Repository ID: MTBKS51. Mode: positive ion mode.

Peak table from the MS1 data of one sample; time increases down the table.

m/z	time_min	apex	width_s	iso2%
596.578	16.18	1.2e2	4	-
609.587	16.18	9.9e1	9	-
610.606	16.18	9.8e1	13	-
473.356	16.18	8.6e1	15	-
489.400	16.18	8.4e1	12	-
692.658	16.18	6.2e1	3	-
243.882	16.18	5.0e1	10	-
409.346	16.18	5.0e1	3	-
195.122	16.18	3.9e1	29	-
689.657	16.18	3.8e1	3	-
486.490	16.18	3.7e1	4	-
536.144	16.18	3.5e1	7	-
511.477	16.19	1.1e2	10	-
664.642	16.19	1.1e2	26	-
464.409	16.19	9.6e1	4	-
462.386	16.19	8.0e1	23	-
391.279	16.19	7.9e1	40	-
533.359	16.19	5.5e1	3	-
223.989	16.19	4.7e1	7	-
598.509	16.19	1.3e2	4	-
533.460	16.19	1.1e2	7	-
461.365	16.19	9.3e1	24	-
676.639	16.19	9.3e1	15	-
556.556	16.19	6.3e1	11	-
412.369	16.19	5.5e1	4	-
389.276	16.19	4.7e1	5	-
704.516	16.19	4.6e1	5	-
591.540	16.20	1.4e2	17	-
558.474	16.20	1.2e2	39	-
545.447	16.20	1.1e2	11	-
486.379	16.20	6.1e1	11	-
666.552	16.20	5.2e1	3	-
499.495	16.20	4.9e1	7	-
434.360	16.20	4.4e1	4	-
445.316	16.21	1.3e2	9	-
487.366	16.21	1.1e2	13	-
423.342	16.21	1.0e2	46	-
533.470	16.21	1.0e2	5	-
686.511	16.21	8.7e1	10	-
501.397	16.21	8.7e1	4	-
502.409	16.21	8.6e1	9	-
627.520	16.21	7.8e1	6	-
651.620	16.21	7.7e1	6	-
661.503	16.21	6.8e1	4	-
542.550	16.21	5.8e1	10	-
716.529	16.21	5.6e1	13	-
597.590	16.21	4.9e1	6	-
434.345	16.21	4.2e1	5	-
788.565	16.21	3.7e1	4	-
539.516	16.22	1.2e2	6	-
519.443	16.22	1.2e2	3	-
459.338	16.22	1.0e2	6	-
543.433	16.22	1.0e2	11	-
499.380	16.22	8.6e1	6	-
625.618	16.22	5.5e1	4	-
102.091	16.22	4.8e1	7	-
375.256	16.22	4.5e1	5	-
359.227	16.22	3.5e1	3	-
395.333	16.22	3.5e1	17	-
505.428	16.23	9.9e1	8	-
587.506	16.23	9.5e1	7	-
411.345	16.23	8.4e1	13	-
425.365	16.23	8.2e1	6	-
641.534	16.23	7.6e1	5	-
597.478	16.23	6.9e1	4	-
393.302	16.23	5.9e1	8	-
678.223	16.23	3.9e1	6	-
640.545	16.24	9.5e1	6	-
517.424	16.24	9.3e1	9	-
475.377	16.24	8.0e1	6	-
609.584	16.24	8.0e1	4	-
273.164	16.24	7.5e1	5	-
448.368	16.24	7.2e1	18	-
678.667	16.24	5.5e1	5	-
740.627	16.24	5.5e1	5	-
729.582	16.24	5.2e1	5	-
648.614	16.24	1.3e2	48	-
557.444	16.24	1.1e2	18	-
617.556	16.24	9.9e1	10	-
491.412	16.24	9.9e1	20	-
503.402	16.24	9.1e1	9	-
499.389	16.24	8.4e1	4	-
422.355	16.24	7.2e1	9	-
639.611	16.24	6.9e1	4	-
457.341	16.24	6.1e1	9	-
533.365	16.24	5.9e1	5	-
338.329	16.24	5.7e1	6	-
349.284	16.24	4.8e1	12	-
366.308	16.25	1.1e2	25	-
585.484	16.25	8.1e1	8	-
488.385	16.25	7.5e1	7	-
501.387	16.25	7.4e1	6	-
408.349	16.25	6.5e1	10	-
471.345	16.25	5.6e1	5	-
677.635	16.25	5.6e1	5	-
542.422	16.26	1.4e2	32	-
629.176	16.26	1.3e2	4	-
492.432	16.26	1.2e2	5	-
521.462	16.26	1.2e2	28	-
630.171	16.26	9.7e1	3	-
464.399	16.26	9.4e1	13	-
642.189	16.26	7.3e1	4	57
671.555	16.26	6.8e1	6	-
527.522	16.26	6.5e1	18	-
718.678	16.26	5.3e1	7	-
694.659	16.26	4.6e1	4	-
716.678	16.26	4.4e1	4	-
758.556	16.26	3.5e1	5	-
656.560	16.27	1.2e2	5	-
616.446	16.27	9.0e1	18	-
658.594	16.27	8.7e1	8	-
631.563	16.27	8.0e1	3	-
399.290	16.27	7.7e1	8	-
666.653	16.27	6.7e1	4	-
355.284	16.27	6.2e1	5	-
409.346	16.27	5.2e1	12	-
352.294	16.27	4.7e1	15	-
431.326	16.27	3.8e1	4	-
714.663	16.27	3.5e1	4	-
593.558	16.28	1.3e2	4	-
642.548	16.28	1.3e2	7	-
525.496	16.28	1.1e2	10	-
621.589	16.28	9.2e1	4	-
543.430	16.28	8.8e1	4	-
495.452	16.28	8.6e1	4	-
555.541	16.28	8.1e1	6	-
659.502	16.28	7.7e1	2	-
652.645	16.28	7.4e1	9	-
433.338	16.28	7.4e1	26	-
617.446	16.28	7.0e1	9	-
726.614	16.28	6.8e1	12	-
690.655	16.28	6.7e1	3	-
644.471	16.28	6.0e1	5	-
542.542	16.28	5.4e1	5	-
651.634	16.28	5.0e1	3	-
714.541	16.28	4.8e1	3	-
406.330	16.28	3.8e1	5	-
223.986	16.28	3.7e1	10	-
498.380	16.29	1.2e2	10	-
487.371	16.29	1.0e2	7	-
672.608	16.29	9.0e1	11	-
674.625	16.29	8.5e1	5	-
470.449	16.29	6.8e1	30	-
610.166	16.29	5.6e1	10	-
704.672	16.29	4.8e1	4	-
407.321	16.29	4.4e1	6	-
149.023	16.29	4.4e1	6	-
284.905	16.29	4.3e1	3	-
624.615	16.30	1.1e2	12	-
589.526	16.30	1.1e2	11	-
393.308	16.30	7.4e1	4	-
429.305	16.30	6.4e1	11	-
394.334	16.30	6.1e1	9	-
434.351	16.30	4.6e1	2	-
186.978	16.30	4.4e1	7	-
472.364	16.30	4.1e1	7	-
405.315	16.30	3.6e1	6	-
486.477	16.30	3.5e1	4	-
658.492	16.30	1.4e2	12	-
615.503	16.30	1.3e2	4	-
607.565	16.30	1.3e2	16	-
650.617	16.30	1.3e2	7	-
575.499	16.30	1.2e2	5	-
702.514	16.30	1.2e2	4	-
465.395	16.30	1.1e2	4	-
499.382	16.30	9.0e1	8	-
467.415	16.30	8.1e1	6	-
699.580	16.30	7.2e1	9	-
513.510	16.30	5.5e1	4	-
730.560	16.30	4.5e1	5	-
514.510	16.30	4.5e1	3	-
533.352	16.30	4.3e1	3	-
596.589	16.31	1.4e2	6	-
527.416	16.31	1.0e2	20	-
380.317	16.31	9.3e1	38	-
371.271	16.31	7.0e1	9	-
921.657	16.31	7.0e1	8	-
969.639	16.31	5.9e1	7	-
597.475	16.31	5.3e1	5	-
528.536	16.31	4.9e1	14	-
623.269	16.31	4.2e1	3	-
628.560	16.32	9.5e1	5	-
631.550	16.32	9.4e1	3	-
463.382	16.32	9.1e1	27	-
633.586	16.32	8.5e1	5	-
637.621	16.32	5.6e1	3	-
665.630	16.32	5.2e1	5	-
500.401	16.32	5.2e1	4	-
656.243	16.32	3.7e1	3	-
593.547	16.33	1.4e2	13	-
655.251	16.33	1.0e2	4	-
516.428	16.33	8.4e1	11	-
623.601	16.33	7.9e1	13	-
611.615	16.33	5.7e1	7	-
678.234	16.33	3.7e1	6	-
662.619	16.34	1.1e2	5	-
920.656	16.34	1.0e2	9	-
505.424	16.34	1.0e2	4	-
533.460	16.34	1.0e2	17	-
638.628	16.34	8.9e1	10	-
